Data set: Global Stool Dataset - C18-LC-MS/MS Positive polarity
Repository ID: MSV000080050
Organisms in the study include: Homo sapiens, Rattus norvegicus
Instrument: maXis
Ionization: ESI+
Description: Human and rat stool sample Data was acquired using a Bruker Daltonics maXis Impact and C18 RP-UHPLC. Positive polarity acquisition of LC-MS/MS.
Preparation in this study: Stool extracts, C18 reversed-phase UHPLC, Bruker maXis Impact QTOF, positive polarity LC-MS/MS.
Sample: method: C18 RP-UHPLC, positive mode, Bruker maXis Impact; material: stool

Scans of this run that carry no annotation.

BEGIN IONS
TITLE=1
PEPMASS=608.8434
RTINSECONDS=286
343.165 100
344.167 37
607.308 23
111.042 12
247.110 11
466.231 11
349.182 10
565.282 10
465.223 10
239.143 10
END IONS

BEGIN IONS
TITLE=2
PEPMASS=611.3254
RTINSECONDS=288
611.324 100
608.317 32
608.821 30
344.167 22
136.075 16
133.086 16
180.099 15
343.164 14
137.058 14
345.171 13
END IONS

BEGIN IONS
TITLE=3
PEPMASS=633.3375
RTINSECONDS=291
633.337 100
630.835 18
343.162 16
481.251 16
171.148 16
133.085 15
177.113 15
136.074 13
155.073 12
631.329 12
END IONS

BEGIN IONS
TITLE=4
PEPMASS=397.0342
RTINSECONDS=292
171.988 100
141.024 86
184.042 42
183.034 18
140.016 18
142.030 13
213.999 11
196.995 10
172.991 9
215.005 9
END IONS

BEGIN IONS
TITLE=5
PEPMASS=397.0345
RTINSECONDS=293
171.988 100
141.024 75
184.042 32
183.034 18
142.031 17
140.016 12
173.984 9
196.995 9
215.007 7
213.998 7
END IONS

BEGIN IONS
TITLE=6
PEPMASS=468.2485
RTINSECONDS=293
344.172 100
343.163 23
345.175 23
285.160 19
468.248 12
286.163 7
271.141 4
180.102 3
346.178 3
299.170 3
END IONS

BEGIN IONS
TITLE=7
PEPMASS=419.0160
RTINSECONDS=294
236.989 100
205.093 45
205.015 39
124.078 38
237.989 33
120.082 31
204.008 28
168.035 27
301.156 27
129.101 26
END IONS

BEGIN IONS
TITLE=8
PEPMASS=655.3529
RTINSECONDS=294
655.351 100
652.839 17
305.157 16
652.342 16
437.232 13
653.343 13
133.087 13
481.261 11
229.152 11
317.115 11
END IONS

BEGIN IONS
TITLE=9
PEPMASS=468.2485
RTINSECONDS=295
344.172 100
345.176 29
343.165 24
285.158 19
468.248 10
180.102 7
225.137 5
271.144 4
301.155 3
286.163 3
END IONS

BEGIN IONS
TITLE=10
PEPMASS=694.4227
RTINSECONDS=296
186.123 100
183.148 61
214.118 50
341.217 47
169.133 41
211.143 40
197.128 37
482.293 36
482.802 32
141.100 31
END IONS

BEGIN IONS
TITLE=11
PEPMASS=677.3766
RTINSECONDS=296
674.358 100
674.859 88
302.149 69
349.184 63
675.358 60
133.085 56
177.111 55
525.289 52
481.260 50
173.087 49
END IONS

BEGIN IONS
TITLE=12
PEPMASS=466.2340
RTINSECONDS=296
344.172 100
285.159 27
345.176 24
343.164 16
271.142 7
286.161 6
466.232 5
180.103 4
179.091 4
211.122 4
END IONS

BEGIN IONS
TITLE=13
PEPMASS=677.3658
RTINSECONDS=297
677.365 100
674.359 29
133.084 20
675.361 15
674.860 11
136.077 11
261.131 10
437.234 9
481.257 9
120.078 8
END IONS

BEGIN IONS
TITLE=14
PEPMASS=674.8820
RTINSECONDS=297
133.085 100
287.144 67
525.281 61
180.101 60
481.262 55
177.113 54
349.181 47
217.104 46
305.157 46
393.209 44
END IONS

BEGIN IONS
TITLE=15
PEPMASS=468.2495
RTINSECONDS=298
344.173 100
285.160 21
345.176 19
343.164 18
468.248 6
271.143 5
286.161 4
346.177 3
225.139 2
211.123 2
END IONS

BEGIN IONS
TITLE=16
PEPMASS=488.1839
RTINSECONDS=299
164.070 100
229.153 38
182.081 34
136.074 26
180.101 14
345.146 12
124.075 12
120.081 11
325.168 11
201.123 10
END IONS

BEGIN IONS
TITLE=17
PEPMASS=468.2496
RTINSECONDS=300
344.173 100
285.159 25
345.176 20
343.164 19
468.248 8
286.161 5
271.144 4
346.180 3
225.137 2
283.144 2
END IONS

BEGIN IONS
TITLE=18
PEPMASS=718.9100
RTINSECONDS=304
133.083 100
305.161 47
437.231 45
159.094 41
263.138 40
481.259 36
349.182 33
177.111 32
201.117 31
525.294 31
END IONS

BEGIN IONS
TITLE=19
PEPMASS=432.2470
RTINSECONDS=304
308.173 100
180.101 49
263.176 37
193.098 28
307.163 27
309.175 25
159.090 21
432.248 16
301.155 16
261.158 15
END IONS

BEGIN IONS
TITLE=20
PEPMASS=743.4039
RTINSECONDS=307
743.402 100
133.083 28
303.168 24
740.895 19
180.101 16
177.114 13
349.185 12
243.117 11
301.152 11
229.153 11
END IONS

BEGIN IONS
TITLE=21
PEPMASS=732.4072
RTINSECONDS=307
204.083 100
138.053 77
263.141 75
168.066 70
229.154 66
136.075 58
180.100 55
144.063 49
244.093 47
129.099 42
END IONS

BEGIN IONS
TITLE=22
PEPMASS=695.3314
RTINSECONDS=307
120.081 100
180.100 74
233.150 61
482.794 44
169.096 41
186.121 40
211.144 40
201.119 36
187.143 36
243.133 32
END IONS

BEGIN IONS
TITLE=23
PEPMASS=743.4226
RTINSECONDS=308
133.085 100
177.112 71
180.098 53
136.074 52
343.163 47
175.095 36
303.163 35
258.141 30
185.092 30
481.258 30
END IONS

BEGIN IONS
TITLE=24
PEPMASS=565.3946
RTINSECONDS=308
565.394 100
120.078 12
166.087 12
136.074 11
129.101 11
201.121 9
301.157 9
127.045 8
158.090 8
180.103 8
END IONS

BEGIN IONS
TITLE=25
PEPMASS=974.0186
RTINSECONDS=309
272.162 100
201.123 61
913.460 60
343.198 49
173.127 41
180.101 37
914.464 34
691.385 33
273.161 31
544.307 28
END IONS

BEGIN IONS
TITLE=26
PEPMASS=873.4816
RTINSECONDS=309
370.205 100
353.182 86
469.273 83
873.479 66
242.149 43
452.250 42
215.136 38
214.152 36
229.155 36
557.317 35
END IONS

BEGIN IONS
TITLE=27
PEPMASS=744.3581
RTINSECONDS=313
180.101 100
303.170 63
301.154 24
317.112 18
304.173 17
181.104 15
318.114 8
302.157 8
120.080 6
343.162 5
END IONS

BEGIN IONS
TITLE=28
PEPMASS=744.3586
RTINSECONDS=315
180.101 100
303.171 60
343.163 23
301.153 20
317.113 15
181.105 15
304.174 12
442.199 8
120.081 8
405.152 6
END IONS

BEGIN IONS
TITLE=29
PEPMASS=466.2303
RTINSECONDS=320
342.154 100
297.158 62
343.161 61
205.099 52
466.229 44
156.074 37
166.087 36
110.072 36
344.167 35
180.100 34
END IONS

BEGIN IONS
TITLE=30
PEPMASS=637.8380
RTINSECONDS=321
229.152 100
226.116 55
345.143 45
120.079 29
355.156 26
186.086 23
159.089 21
180.099 19
502.227 19
452.224 19
END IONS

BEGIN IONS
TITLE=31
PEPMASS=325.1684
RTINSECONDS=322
109.044 100
262.100 85
234.069 48
325.168 45
247.076 39
166.063 23
116.049 17
221.061 17
242.093 15
263.103 14
END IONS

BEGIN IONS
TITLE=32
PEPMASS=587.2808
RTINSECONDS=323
343.165 100
344.166 11
466.229 10
467.237 8
464.214 3
343.769 3
465.220 3
END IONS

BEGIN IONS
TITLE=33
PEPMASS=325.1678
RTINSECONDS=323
109.043 100
262.099 87
234.069 49
325.167 41
247.077 29
166.063 24
116.048 18
263.103 18
221.060 16
227.070 15
END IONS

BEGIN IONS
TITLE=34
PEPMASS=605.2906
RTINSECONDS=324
464.213 100
462.196 49
463.206 47
465.217 32
587.280 22
297.118 20
419.217 16
480.209 15
390.176 15
481.216 14
END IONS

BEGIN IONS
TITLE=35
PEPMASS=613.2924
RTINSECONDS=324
365.143 100
366.147 23
611.279 22
490.223 21
613.293 16
343.160 15
313.145 8
344.166 8
321.153 7
202.082 6
END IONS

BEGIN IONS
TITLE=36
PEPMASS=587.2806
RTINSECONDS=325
343.165 100
344.166 34
464.214 12
465.221 10
466.228 9
467.236 7
343.769 5
345.168 2
END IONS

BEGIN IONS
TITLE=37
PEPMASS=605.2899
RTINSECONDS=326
464.211 100
463.204 67
462.197 59
404.191 32
587.280 32
480.206 29
465.216 27
297.119 25
343.159 23
390.175 22
END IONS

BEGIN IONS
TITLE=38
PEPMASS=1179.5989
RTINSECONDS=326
589.296 100
591.310 98
590.297 41
592.313 35
343.162 30
587.278 10
467.234 9
593.320 8
588.282 7
344.166 7
END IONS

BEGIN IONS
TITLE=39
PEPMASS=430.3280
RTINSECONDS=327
430.326 100
428.313 31
128.070 30
166.084 28
180.099 26
293.208 20
97.011 17
124.073 17
343.164 17
123.042 16
END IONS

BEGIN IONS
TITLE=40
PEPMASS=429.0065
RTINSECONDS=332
141.023 100
215.006 73
140.016 70
139.008 47
183.033 42
171.989 28
343.164 27
166.086 25
180.100 23
182.026 18
END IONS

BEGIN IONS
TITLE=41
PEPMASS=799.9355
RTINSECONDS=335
217.118 100
143.117 44
470.265 37
300.151 28
357.174 27
584.349 21
218.122 20
343.167 16
583.349 16
413.240 15
END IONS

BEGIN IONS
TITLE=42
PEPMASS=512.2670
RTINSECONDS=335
396.320 100
213.162 90
319.241 75
199.145 71
161.131 69
412.282 66
337.251 63
159.116 62
189.125 57
212.154 54
END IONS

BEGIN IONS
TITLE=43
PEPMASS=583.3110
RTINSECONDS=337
414.238 100
583.309 92
293.148 78
458.227 45
249.159 43
180.100 34
343.160 25
415.238 22
331.164 20
440.214 19
END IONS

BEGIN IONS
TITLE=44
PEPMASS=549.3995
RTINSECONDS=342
549.399 100
156.077 36
547.362 26
546.348 22
181.103 21
110.069 21
343.160 20
510.322 19
120.079 17
166.085 17
END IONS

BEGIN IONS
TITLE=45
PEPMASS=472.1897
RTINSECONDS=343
347.106 100
348.110 22
345.144 19
180.047 12
329.093 8
108.043 7
164.071 6
346.148 5
343.163 5
136.075 5
END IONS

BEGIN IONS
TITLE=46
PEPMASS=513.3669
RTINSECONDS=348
513.368 100
181.098 24
124.075 23
343.169 19
253.157 19
197.073 18
185.097 16
180.103 15
119.085 15
157.100 15
END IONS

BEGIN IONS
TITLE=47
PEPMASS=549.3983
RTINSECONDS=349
549.400 100
158.091 11
217.067 11
531.388 11
175.118 9
343.171 8
180.101 8
112.112 7
203.059 7
159.121 7
END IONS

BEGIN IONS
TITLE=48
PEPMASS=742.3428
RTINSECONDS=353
742.344 100
494.192 73
495.196 45
273.158 26
452.180 23
740.325 21
327.098 21
618.262 18
148.074 16
617.261 15
END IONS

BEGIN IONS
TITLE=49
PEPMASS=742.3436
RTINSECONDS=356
494.190 100
742.342 64
495.195 57
740.327 43
301.154 35
618.266 21
273.158 21
327.100 19
180.101 14
617.261 13
END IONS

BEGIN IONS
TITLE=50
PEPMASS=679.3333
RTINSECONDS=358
192.101 100
301.155 85
343.166 51
204.101 49
389.169 48
492.248 39
264.085 38
554.245 28
367.167 23
493.250 22
END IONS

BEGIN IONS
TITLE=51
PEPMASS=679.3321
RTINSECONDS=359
192.102 100
343.164 56
301.154 51
204.100 38
492.247 38
193.103 36
264.088 31
554.248 29
367.163 25
220.095 24
END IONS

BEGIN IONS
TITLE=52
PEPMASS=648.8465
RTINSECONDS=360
217.118 100
233.128 27
523.215 26
261.123 23
263.102 16
185.163 13
411.222 11
524.221 11
554.245 11
311.136 10
END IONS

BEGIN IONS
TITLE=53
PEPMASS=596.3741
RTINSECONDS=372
138.054 100
204.085 92
186.074 54
168.064 54
126.054 25
144.063 23
357.274 17
139.057 11
169.066 10
205.087 10
END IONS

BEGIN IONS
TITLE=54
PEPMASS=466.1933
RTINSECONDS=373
466.192 100
406.172 72
285.120 70
304.115 36
343.126 27
451.168 25
332.130 23
389.147 21
319.126 21
391.150 20
END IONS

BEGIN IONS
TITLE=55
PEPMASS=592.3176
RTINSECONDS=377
343.163 100
344.166 22
204.084 13
138.052 11
511.202 11
186.075 10
289.153 9
303.085 8
166.087 8
466.230 7
END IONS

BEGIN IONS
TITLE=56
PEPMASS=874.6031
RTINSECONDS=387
412.284 100
430.294 79
413.287 29
466.314 26
337.252 26
431.298 23
448.304 21
467.320 7
338.255 7
449.308 6
END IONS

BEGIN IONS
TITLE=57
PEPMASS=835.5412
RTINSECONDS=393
429.265 100
430.268 25
447.275 17
353.250 7
431.273 5
448.278 4
371.260 4
426.256 3
354.253 3
389.271 3
END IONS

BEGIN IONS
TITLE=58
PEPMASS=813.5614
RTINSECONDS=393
353.252 100
371.262 47
389.272 36
335.240 28
354.254 23
271.172 19
355.265 15
372.265 10
245.156 10
390.275 9
END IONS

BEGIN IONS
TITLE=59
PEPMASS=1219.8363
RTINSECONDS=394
389.273 100
353.251 80
371.262 41
390.275 23
407.283 21
813.559 18
354.254 17
335.240 13
372.264 10
814.561 8
END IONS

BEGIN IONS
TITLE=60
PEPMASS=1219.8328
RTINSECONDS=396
389.271 100
353.250 70
407.283 69
371.261 36
390.274 26
408.286 16
354.254 16
813.558 16
335.239 11
372.265 10
END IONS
